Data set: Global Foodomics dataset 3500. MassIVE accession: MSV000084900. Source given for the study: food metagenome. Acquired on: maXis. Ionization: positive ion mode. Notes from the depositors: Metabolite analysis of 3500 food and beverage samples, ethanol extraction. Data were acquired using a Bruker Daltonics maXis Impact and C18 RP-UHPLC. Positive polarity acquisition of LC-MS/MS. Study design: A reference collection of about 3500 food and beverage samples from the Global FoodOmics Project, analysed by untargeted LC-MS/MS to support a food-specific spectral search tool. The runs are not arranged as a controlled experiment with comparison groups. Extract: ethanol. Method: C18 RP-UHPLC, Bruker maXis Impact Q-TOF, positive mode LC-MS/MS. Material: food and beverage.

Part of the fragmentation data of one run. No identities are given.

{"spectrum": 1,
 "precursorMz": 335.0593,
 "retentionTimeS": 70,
 "m_z": [107.0479, 108.0501, 123.0529, 142.9634, 163.0023, 187.0069, 199.9969, 205.0153, 206.0194, 209.0065, 223.0268, 224.0287, 241.0372, 242.0410, 245.0297, 259.0456],
 "intensity": [1000, 103, 105, 33, 40, 61, 34, 987, 121, 41, 984, 72, 739, 70, 34, 68]}

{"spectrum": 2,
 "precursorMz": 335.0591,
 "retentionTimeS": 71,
 "m_z": [107.0483, 108.0525, 123.0544, 163.0044, 177.9924, 181.0163, 187.0038, 199.9961, 205.0159, 206.0185, 209.0100, 223.0266, 224.0303, 227.0234, 241.0362, 242.0396, 259.0452],
 "intensity": [979, 60, 160, 99, 40, 40, 79, 32, 661, 63, 45, 1000, 180, 43, 514, 73, 33]}

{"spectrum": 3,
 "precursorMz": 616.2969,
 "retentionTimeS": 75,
 "m_z": [287.9472, 304.1908, 322.2036, 331.9558, 351.9609, 373.9679, 393.9717, 413.9751, 415.9684, 455.9865, 475.9893, 477.9910, 540.0074, 558.0111, 616.2997],
 "intensity": [97, 888, 151, 116, 97, 109, 368, 186, 167, 259, 254, 348, 1000, 326, 369]}

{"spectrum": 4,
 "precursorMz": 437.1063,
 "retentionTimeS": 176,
 "m_z": [93.0551, 108.0428, 124.0859, 125.0897, 156.0101, 180.0454, 186.0326, 198.0531, 204.0429, 213.1126, 214.1164, 279.0901, 280.0911, 281.0857, 298.0631, 299.0660, 303.0739, 307.0707, 317.0368, 318.0417, 319.0334, 335.0496, 336.0508, 337.0453, 353.0582, 354.0597, 371.0696, 372.0761, 373.0606, 374.1427, 392.1553],
 "intensity": [44, 160, 358, 51, 427, 68, 305, 56, 393, 67, 33, 856, 161, 35, 134, 39, 53, 42, 365, 95, 60, 1000, 114, 50, 484, 73, 813, 93, 72, 39, 63]}

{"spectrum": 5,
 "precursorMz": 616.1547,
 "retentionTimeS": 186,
 "m_z": [295.0558, 337.0506, 337.1038, 393.9778, 415.9731, 457.1085, 458.1104, 475.9963, 477.9815, 540.0074, 558.0167],
 "intensity": [220, 301, 147, 145, 167, 1000, 189, 220, 210, 596, 212]}

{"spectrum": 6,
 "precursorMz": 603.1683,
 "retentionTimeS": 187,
 "m_z": [137.0212, 185.0356, 201.0084, 219.0183, 229.0426, 237.0254, 238.0489, 257.0799, 258.0853, 259.0876, 305.0960, 321.0528, 337.0215, 349.0656, 355.0323, 363.0527, 373.0458, 397.0561, 438.1072, 441.1145, 442.1181, 443.1202, 457.0836, 458.0813, 459.0988, 475.0855, 603.1680],
 "intensity": [20, 10, 13, 25, 11, 15, 37, 202, 42, 29, 13, 24, 11, 15, 24, 16, 16, 10, 10, 319, 84, 15, 89, 21, 10, 10, 1000]}

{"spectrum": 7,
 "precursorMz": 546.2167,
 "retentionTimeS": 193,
 "m_z": [133.0484, 217.0844, 235.0980, 236.1014, 252.1213, 253.1230, 257.0804, 301.0732, 384.1517, 546.2236],
 "intensity": [65, 51, 184, 51, 1000, 152, 247, 48, 47, 90]}

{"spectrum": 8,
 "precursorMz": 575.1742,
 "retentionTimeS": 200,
 "m_z": [301.0703, 317.0840, 455.1301, 575.1742],
 "intensity": [99, 146, 79, 1000]}

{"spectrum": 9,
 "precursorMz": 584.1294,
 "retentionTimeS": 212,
 "m_z": [137.0214, 145.0493, 147.0431, 257.0796, 258.0841, 379.0771, 409.0940, 429.0471, 449.0828, 467.0950, 479.0954, 483.0553, 497.1053, 509.1081, 527.1126, 533.1036, 551.1164, 552.1201, 558.0159, 569.1242, 570.1321],
 "intensity": [66, 35, 52, 1000, 225, 39, 44, 60, 64, 116, 65, 33, 129, 43, 47, 61, 115, 32, 41, 320, 51]}

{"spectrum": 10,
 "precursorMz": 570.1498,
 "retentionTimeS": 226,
 "m_z": [115.0388, 121.0262, 133.0490, 137.0222, 163.0376, 201.0035, 209.0801, 219.0173, 237.0281, 257.0796, 258.0829, 273.0747, 274.0792, 275.0778, 317.0846, 331.0475, 333.0476, 355.0308, 457.0844, 458.0814],
 "intensity": [37, 33, 41, 181, 108, 36, 30, 46, 39, 851, 188, 1000, 211, 30, 105, 41, 42, 36, 103, 35]}

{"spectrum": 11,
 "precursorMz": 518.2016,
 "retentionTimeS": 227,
 "m_z": [147.0429, 148.0468, 151.0366, 152.0710, 165.0207, 189.0521, 190.0547, 210.1087, 218.0796, 219.0630, 220.0667, 233.0789, 236.0897, 237.0891, 239.0545, 285.0781, 321.1089, 338.1377, 339.1218, 340.1252, 356.1490, 357.1496, 501.1799, 518.2024],
 "intensity": [874, 125, 28, 48, 27, 44, 42, 68, 154, 370, 55, 48, 715, 108, 77, 29, 36, 68, 450, 73, 877, 284, 29, 1000]}

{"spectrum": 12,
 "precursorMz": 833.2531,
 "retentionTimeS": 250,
 "m_z": [97.0279, 121.0275, 139.0360, 147.0419, 207.0647, 217.0503, 253.0699, 257.0794, 258.0837, 259.0901, 419.1256, 831.3124],
 "intensity": [187, 195, 34, 58, 32, 67, 49, 1000, 178, 59, 30, 66]}
